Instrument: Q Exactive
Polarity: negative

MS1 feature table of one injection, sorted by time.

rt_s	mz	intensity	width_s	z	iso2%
659	389.018	1.3e5	9	-	-
659	426.983	1.3e5	9	1	-
660	146.025	7.4e4	14	-	-
660	111.020	6.8e4	12	-	-
660	328.938	5.2e4	9	-	-
661	395.017	1.2e5	12	-	-
661	90.972	7.5e4	11	-	-
661	516.975	7.3e4	6	-	-
661	531.951	6.1e4	13	-	-
661	351.028	5.3e4	8	-	-
662	426.022	6.1e5	15	-	-
662	325.042	8.0e4	15	-	-
663	508.986	3.6e5	15	-	-
663	78.959	3.2e5	19	-	-
663	428.017	2.6e5	12	-	-
663	424.054	2.3e5	14	-	-
663	264.974	9.6e4	7	-	-
663	118.023	7.8e4	4	-	-
663	603.967	7.7e4	10	-	-
663	265.472	7.3e4	3	-	-
663	284.979	6.6e4	4	-	-
663	260.861	6.0e4	3	-	-
664	558.913	7.5e4	9	-	-
664	589.977	5.5e4	7	-	-
664	207.011	5.6e5	6	-	-
664	422.787	2.2e5	5	-	-
664	497.056	1.9e5	13	-	-
664	206.935	1.6e5	6	-	-
664	306.052	1.3e5	19	-	-
664	422.977	1.2e5	4	-	-
664	392.904	1.1e5	15	-	-
664	421.793	6.7e4	5	-	-
664	82.030	6.6e4	12	-	-
664	351.021	6.6e4	4	-	-
664	244.962	6.0e4	4	-	-
664	233.011	5.3e4	7	-	-
664	547.963	5.1e4	9	-	-
665	509.988	1.2e5	13	-	-
665	135.019	3.1e5	13	-	-
665	135.044	2.9e5	16	-	-
665	207.095	2.9e5	9	-	-
665	530.954	2.4e5	9	-	-
665	536.959	1.4e5	13	-	-
665	161.026	1.4e5	7	-	-
665	440.999	1.1e5	7	-	-
665	545.969	1.0e5	16	-	-
665	535.038	1.0e5	10	-	-
665	587.981	8.7e4	16	-	-
665	171.067	7.3e4	7	-	-
665	517.971	6.7e4	12	-	-
667	264.473	4.0e5	16	2	-
667	424.055	3.8e5	9	-	-
667	422.985	3.2e5	31	-	-
667	423.261	2.6e5	3	-	-
667	439.055	2.5e5	21	-	-
667	135.016	2.5e5	6	-	-
667	134.047	2.4e5	13	-	-
667	278.057	1.5e5	45	-	-
667	100.041	1.4e5	60	-	-
667	228.985	1.4e5	7	-	-
667	289.115	1.2e5	10	-	-
667	210.023	9.9e4	7	-	-
667	185.112	9.3e4	64	-	-
667	516.959	8.5e4	22	-	-
667	307.029	7.8e4	7	-	-
667	307.036	7.0e4	4	-	-
668	422.792	4.1e5	11	-	-
668	367.487	2.1e5	8	-	-
668	217.036	3.7e5	18	-	-
668	74.001	2.2e5	16	-	-
668	101.003	1.2e5	22	-	-
668	282.021	1.1e5	6	-	-
668	293.052	5.7e4	4	-	-
670	368.484	9.2e4	9	-	-
670	105.758	3.3e5	28	-	-
670	72.993	3.2e5	19	-	-
670	219.176	2.3e5	232	-	-
670	233.031	1.6e5	18	-	-
670	437.007	1.4e5	27	-	-
670	427.030	1.3e5	17	-	-
670	101.005	1.2e5	27	-	-
670	438.058	1.1e5	4	-	-
670	81.046	9.1e4	9	-	-
670	279.043	7.7e4	10	-	-
670	280.056	7.1e4	4	-	-
671	423.250	3.4e5	24	-	-
671	290.008	1.3e5	20	-	-
671	422.779	9.8e4	13	-	-
671	402.996	3.5e5	13	-	-
671	207.092	3.3e5	7	-	-
671	88.986	2.1e5	27	-	-
671	291.036	1.7e5	15	-	-
671	261.026	1.5e5	7	-	-
671	277.057	8.2e4	9	-	-
671	366.999	7.4e4	3	-	-
671	423.793	7.1e4	6	-	-
673	424.015	1.9e5	9	-	-
673	71.014	4.0e5	19	-	-
673	738.981	1.1e5	6	-	-
673	86.001	1.0e5	16	-	-
